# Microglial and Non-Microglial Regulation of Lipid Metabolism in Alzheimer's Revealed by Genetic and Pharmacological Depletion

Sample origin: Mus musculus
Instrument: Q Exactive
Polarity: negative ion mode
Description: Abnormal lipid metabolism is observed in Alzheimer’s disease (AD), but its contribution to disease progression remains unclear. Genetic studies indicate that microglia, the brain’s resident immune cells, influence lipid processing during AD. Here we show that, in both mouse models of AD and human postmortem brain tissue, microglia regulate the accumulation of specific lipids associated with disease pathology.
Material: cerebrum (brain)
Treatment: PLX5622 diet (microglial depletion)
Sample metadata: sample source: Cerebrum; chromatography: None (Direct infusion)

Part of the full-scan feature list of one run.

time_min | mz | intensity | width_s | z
2.91 | 778.573 | 4.1e4 | 4 | -
2.91 | 785.701 | 3.7e4 | 18 | -
2.91 | 776.558 | 3.6e4 | 15 | -
2.91 | 728.556 | 3.4e4 | 7 | -
2.91 | 716.521 | 3.4e4 | 6 | -
2.91 | 618.447 | 3.2e4 | 9 | -
2.91 | 730.546 | 3.0e4 | 4 | -
2.91 | 733.413 | 2.9e4 | 2 | -
2.91 | 573.274 | 2.9e4 | 18 | -
2.91 | 573.450 | 2.9e4 | 17 | -
2.91 | 794.545 | 6.1e4 | 5 | 1
2.91 | 684.539 | 5.4e4 | 6 | -
2.91 | 722.512 | 4.1e4 | 12 | -
2.91 | 768.529 | 3.7e4 | 11 | -
2.91 | 689.394 | 3.7e4 | 7 | -
2.91 | 578.912 | 3.6e4 | 5 | -
2.91 | 787.394 | 3.2e4 | 7 | -
2.91 | 660.386 | 3.2e4 | 7 | -
2.91 | 601.306 | 3.0e4 | 8 | -
2.91 | 749.531 | 2.9e4 | 13 | -
2.91 | 975.420 | 2.8e4 | 4 | -
2.91 | 613.269 | 2.7e4 | 13 | -
2.91 | 583.259 | 2.5e4 | 4 | -
2.91 | 567.444 | 2.4e4 | 13 | -
2.91 | 711.436 | 2.4e4 | 4 | -
2.91 | 806.931 | 2.2e4 | 4 | -
2.92 | 709.340 | 2.5e4 | 5 | -
2.94 | 598.359 | 7.0e4 | 7 | -
2.94 | 792.542 | 3.9e4 | 21 | -
2.94 | 724.498 | 3.6e4 | 21 | -
2.94 | 728.010 | 3.3e4 | 6 | -
2.94 | 734.470 | 3.0e4 | 4 | -
2.94 | 859.471 | 2.8e4 | 6 | -
2.94 | 679.358 | 2.7e4 | 11 | -
2.94 | 639.461 | 2.6e4 | 6 | -
2.94 | 725.993 | 2.6e4 | 7 | -
2.94 | 655.550 | 2.2e4 | 5 | -
2.95 | 791.937 | 5.5e4 | 8 | -
2.95 | 748.986 | 4.8e4 | 3 | -
2.95 | 773.993 | 3.6e4 | 5 | -
